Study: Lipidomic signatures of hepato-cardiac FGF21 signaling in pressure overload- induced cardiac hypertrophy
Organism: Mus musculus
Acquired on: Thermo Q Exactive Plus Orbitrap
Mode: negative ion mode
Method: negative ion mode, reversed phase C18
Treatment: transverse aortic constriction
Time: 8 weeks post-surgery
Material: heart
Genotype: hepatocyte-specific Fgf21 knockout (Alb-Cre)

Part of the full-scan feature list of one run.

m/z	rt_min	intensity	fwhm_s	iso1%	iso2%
230.988	18.75	7.2e4	14	-	-
341.207	18.75	6.2e4	32	-	-
1011.782	18.75	6.2e4	26	-	-
297.147	18.76	3.1e5	64	-	-
742.633	18.76	2.4e5	67	-	-
659.343	18.76	9.3e4	51	-	-
485.025	18.76	6.7e4	151	-	-
275.169	18.76	6.2e4	14	-	-
181.053	18.77	9.3e4	74	-	-
425.110	18.77	8.4e4	58	-	-
295.138	18.77	7.0e4	25	-	-
451.003	18.78	7.4e4	25	-	-
353.201	18.80	2.5e5	40	24	-
559.021	18.80	6.0e4	25	-	-
279.164	18.81	3.0e5	64	-	-
337.206	18.81	1.6e5	40	-	-
289.012	18.81	8.7e4	24	-	-
369.036	18.81	8.6e4	171	-	-
1025.798	18.81	7.8e4	22	86	-
513.019	18.81	7.1e4	96	-	-
155.001	18.81	6.8e4	14	-	-
477.018	18.81	6.0e4	9	-	-
293.180	18.82	3.1e5	53	17	-
309.175	18.82	3.0e5	55	26	-
353.216	18.82	1.3e5	54	-	-
397.227	18.82	1.3e5	60	-	-
381.232	18.82	1.3e5	27	-	-
363.010	18.82	7.2e4	7	-	-
1028.869	18.82	6.7e4	34	-	-
483.046	18.82	6.6e4	34	-	-
175.087	18.82	6.5e4	48	-	-
657.057	18.82	6.4e4	23	-	-
633.038	18.82	6.3e4	129	-	-
597.056	18.82	6.2e4	101	-	-
517.031	18.82	6.2e4	83	-	-
411.166	18.82	6.1e4	15	-	-
435.028	18.82	6.0e4	22	-	-
207.011	18.83	2.3e5	62	-	-
231.005	18.83	7.7e4	79	-	-
245.004	18.83	7.3e4	20	-	-
613.051	18.83	6.9e4	33	-	-
735.583	18.83	6.8e4	46	-	-
309.169	18.83	6.4e4	13	-	-
581.044	18.83	6.2e4	170	-	-
467.034	18.83	6.0e4	33	-	-
275.141	18.83	6.0e4	18	-	-
729.616	18.84	3.2e5	27	-	-
326.184	18.84	1.3e5	95	-	-
609.558	18.84	1.0e5	21	62	-
307.195	18.84	8.2e4	27	-	-
718.575	18.84	6.8e4	59	-	-
598.517	18.84	6.2e4	11	-	-
726.647	18.85	9.1e4	9	-	-
367.232	18.85	8.7e4	52	-	-
395.015	18.85	6.8e4	48	-	-
709.032	18.85	6.1e4	5	-	-
165.066	18.85	6.1e4	36	-	-
307.003	18.85	6.0e4	28	-	-
587.036	18.85	5.9e4	45	-	-
559.041	18.86	8.9e4	105	-	-
730.620	18.87	1.6e5	24	-	-
581.527	18.91	9.9e4	16	-	-
299.015	18.91	6.5e4	9	-	-
399.011	18.95	1.1e5	7	-	-
527.035	18.95	8.3e4	31	-	-
409.051	18.95	6.4e4	7	-	-
473.027	18.95	6.1e4	4	-	-
463.023	18.95	9.1e4	10	-	-
224.998	18.95	7.1e4	227	-	-
427.042	18.95	7.1e4	10	-	-
573.057	18.95	6.7e4	62	-	-
627.029	18.95	6.7e4	150	-	-
401.043	18.95	6.5e4	67	-	-
409.014	18.95	6.3e4	10	-	-
349.014	18.97	1.5e5	6	-	-
286.141	18.97	1.4e5	8	-	-
273.017	18.97	1.3e5	14	-	-
272.126	18.97	1.1e5	8	-	-
445.032	18.97	1.1e5	10	-	-
229.009	18.97	1.1e5	26	-	-
431.017	18.97	1.0e5	9	-	-
395.036	18.97	8.8e4	11	-	-
495.029	18.97	8.7e4	17	-	-
197.002	18.97	8.4e4	23	-	-
365.025	18.97	8.4e4	244	-	-
481.013	18.97	8.1e4	32	-	-
175.050	18.97	7.6e4	47	-	-
491.017	18.97	7.0e4	5	-	-
245.103	18.97	7.0e4	7	-	-
174.998	18.97	7.0e4	16	-	-
595.023	18.97	6.9e4	70	-	-
267.006	18.97	6.9e4	351	-	-
274.996	18.97	6.7e4	83	-	-
669.040	18.97	6.3e4	10	-	-
180.991	18.97	6.3e4	10	-	-
563.017	18.97	5.9e4	12	-	-
515.015	18.97	5.9e4	8	-	-
267.010	18.98	2.3e5	3	-	-
190.086	18.98	1.8e5	8	-	-
285.001	18.98	1.6e5	5	-	-
299.016	18.98	1.6e5	5	-	-
212.103	18.98	1.6e5	56	-	-
235.003	18.98	1.6e5	4	-	-
188.981	18.98	1.5e5	3	-	-
317.007	18.98	1.5e5	6	-	-
252.994	18.98	1.4e5	3	-	-
186.998	18.98	1.4e5	117	-	-
220.987	18.98	1.4e5	3	-	-
241.010	18.98	1.4e5	13	-	-
331.023	18.98	1.3e5	6	-	-
176.997	18.98	1.3e5	6	-	-
202.997	18.98	1.3e5	3	-	-
363.030	18.98	1.3e5	7	-	-
381.020	18.98	1.3e5	6	-	-
201.087	18.98	1.3e5	7	-	-
249.019	18.98	1.2e5	3	-	-
367.004	18.98	1.2e5	4	-	-
281.026	18.98	1.1e5	5	-	-
209.004	18.98	1.1e5	12	-	-
229.119	18.98	1.1e5	10	-	-
477.038	18.98	1.0e5	10	-	-
239.015	18.98	9.7e4	12	-	-
509.044	18.98	9.6e4	45	-	-
230.988	18.98	9.0e4	8	-	-
605.027	18.98	8.9e4	6	-	-
215.103	18.98	8.8e4	8	-	-
169.007	18.98	8.8e4	10	-	-
219.004	18.98	8.6e4	58	-	-
257.005	18.98	8.5e4	23	-	-
393.020	18.98	8.5e4	6	-	-
334.998	18.98	8.5e4	8	-	-
313.032	18.98	8.1e4	3	-	-
194.988	18.98	7.9e4	37	-	-
591.048	18.98	7.4e4	28	-	-
166.050	18.98	7.4e4	36	-	-
228.135	18.98	7.2e4	9	-	-
271.021	18.98	7.1e4	19	-	-
305.023	18.98	7.1e4	15	-	-
163.000	18.98	6.9e4	3	-	-
195.007	18.98	6.8e4	13	-	-
335.014	18.98	6.7e4	24	-	-
425.026	18.98	6.7e4	16	-	-
247.003	18.98	6.7e4	4	-	-
301.012	18.98	6.7e4	79	-	-
188.941	18.98	6.6e4	3	-	-
621.038	18.98	6.6e4	63	-	-
623.054	18.98	6.6e4	66	-	-
210.124	18.98	6.5e4	17	-	-
449.007	18.98	6.5e4	72	-	-
555.030	18.98	6.5e4	10	-	-
321.018	18.98	6.4e4	65	-	-
345.039	18.98	6.1e4	5	-	-
221.093	18.98	6.0e4	21	-	-
253.010	18.98	5.9e4	17	-	-
174.076	18.99	2.2e5	9	-	-
258.110	18.99	2.0e5	5	-	-
160.910	18.99	1.8e5	3	-	-
265.120	18.99	1.8e5	8	-	-
158.911	18.99	1.7e5	4	-	-
200.103	18.99	1.6e5	8	-	-
206.129	18.99	1.3e5	8	-	-
413.026	18.99	1.2e5	7	-	-
230.103	18.99	1.2e5	13	-	-
223.108	18.99	1.1e5	10	-	-
154.991	18.99	9.3e4	45	-	-
223.020	18.99	9.1e4	8	-	-
225.124	18.99	8.8e4	9	-	-
404.105	18.99	8.7e4	3	-	-
212.997	18.99	8.2e4	41	-	-
227.103	18.99	7.9e4	9	-	-
221.024	18.99	7.8e4	10	-	-
173.045	18.99	7.7e4	9	-	-
207.004	18.99	7.3e4	26	-	-
223.120	18.99	7.3e4	6	-	-
243.135	18.99	7.0e4	10	-	-
199.849	18.99	6.7e4	3	-	-
529.031	18.99	6.4e4	9	-	-
170.081	18.99	6.4e4	9	-	-
183.113	18.99	6.3e4	12	-	-
255.026	18.99	5.9e4	38	-	-
283.130	18.99	5.9e4	8	-	-
184.097	19.00	2.8e5	8	-	-
167.876	19.00	1.7e5	4	-	-
188.092	19.00	1.5e5	9	-	-
206.972	19.00	1.3e5	3	-	-
241.119	19.00	1.3e5	8	-	-
226.119	19.00	1.0e5	9	-	-
172.060	19.00	1.0e5	9	-	-
255.135	19.00	8.2e4	11	-	-
220.109	19.00	8.2e4	9	-	-
216.087	19.00	8.0e4	8	-	-
230.114	19.00	7.5e4	8	-	-
281.115	19.00	7.1e4	5	-	-
239.140	19.00	7.0e4	6	-	-
246.125	19.00	6.8e4	9	-	-
249.978	19.00	6.4e4	6	-	-
251.104	19.00	6.2e4	16	-	-
859.589	19.01	2.2e5	12	-	-
281.162	19.01	1.7e5	6	-	-
213.124	19.01	1.6e5	8	-	-
199.108	19.01	1.6e5	6	-	-
280.167	19.01	1.5e5	6	-	-
169.097	19.01	1.4e5	9	-	-
209.093	19.01	1.4e5	9	-	-
267.135	19.01	1.2e5	9	-	-
225.088	19.01	9.8e4	10	-	-
211.108	19.01	8.3e4	10	-	-
238.120	19.01	7.5e4	12	-	-
240.135	19.01	7.3e4	8	-	-
341.110	19.01	6.5e4	6	-	-
231.087	19.01	6.5e4	7	-	-
294.183	19.01	6.0e4	6	-	-
227.140	19.02	1.6e5	8	-	-
247.109	19.02	1.4e5	13	-	-
251.140	19.02	1.2e5	14	-	-
182.093	19.02	1.1e5	8	-	-
295.178	19.02	9.9e4	7	-	-
207.113	19.02	9.8e4	14	-	-
264.136	19.02	9.1e4	10	-	-
269.151	19.02	8.9e4	8	-	-
237.124	19.02	8.9e4	11	-	-
250.120	19.02	6.0e4	8	-	-
248.961	19.04	1.4e5	5	-	-
249.125	19.04	1.1e5	10	-	-
185.092	19.04	8.0e4	7	-	-
234.125	19.04	7.8e4	10	-	-
240.099	19.04	6.4e4	9	-	-
193.097	19.04	6.3e4	9	-	-
239.104	19.04	6.2e4	11	-	-
224.104	19.05	9.4e4	9	-	-
395.246	19.05	7.5e4	9	-	-
296.126	19.05	7.5e4	8	-	-
316.948	19.05	7.1e4	7	-	-
158.892	19.06	3.6e5	5	-	-
242.115	19.06	8.5e4	9	-	-
184.108	19.06	6.9e4	9	-	-
233.129	19.06	6.4e4	11	-	-
238.932	19.07	1.2e5	17	-	-
160.973	19.07	8.9e4	20	-	-
235.931	19.10	1.2e5	14	-	-
232.929	19.10	1.1e5	13	-	-
236.930	19.11	2.9e5	19	-	-
233.930	19.11	1.9e5	17	-	-
234.929	19.11	1.8e5	17	-	-
230.931	19.11	1.5e5	17	-	-
369.000	19.11	1.0e5	25	-	-
546.122	19.11	6.3e4	9	-	-
159.974	19.13	3.3e5	10	-	-
157.884	19.13	2.8e5	32	-	-
156.980	19.15	1.4e5	21	-	-
221.986	19.15	8.1e4	17	-	-
397.889	19.15	7.9e4	15	-	-
381.945	19.15	6.4e4	15	-	-
159.974	19.16	2.8e5	12	-	-
340.941	19.19	1.8e5	17	26	-
219.878	19.20	3.2e5	20	-	-
218.877	19.20	2.0e5	40	-	-
222.840	19.20	1.0e5	24	-	-
356.915	19.21	8.6e4	20	-	-
186.887	19.23	3.9e5	38	-	-
216.879	19.23	2.9e5	20	-	-
243.953	19.23	1.8e5	34	-	-
312.887	19.25	7.5e4	16	-	-
176.912	19.29	6.4e4	22	-	-
224.880	19.30	2.5e5	32	-	-
178.858	19.33	6.8e4	7	-	-
159.884	19.38	4.0e5	6	-	-
178.858	19.43	7.7e4	7	-	-
330.857	19.47	1.9e5	17	-	-
158.885	19.48	3.7e5	21	-	-
178.858	19.51	1.1e5	4	-	-
204.940	19.52	4.1e5	7	-	-
219.878	19.62	3.0e5	5	-	-
176.858	19.62	6.2e4	3	-	-
160.886	19.63	2.3e5	3	-	-
204.940	19.64	3.2e5	3	-	-
178.858	19.65	1.1e5	10	-	-
330.858	19.71	2.1e5	15	-	-
186.887	19.73	3.5e5	5	-	-
158.081	19.76	2.3e5	5	-	-
176.858	19.77	6.0e4	10	-	-
326.188	19.78	1.5e5	37	-	-
178.858	19.78	1.3e5	14	-	-
330.858	19.80	2.2e5	8	-	-
210.848	19.80	5.9e4	6	-	-
189.888	19.84	3.6e5	5	-	-
189.888	19.95	3.5e5	7	-	-
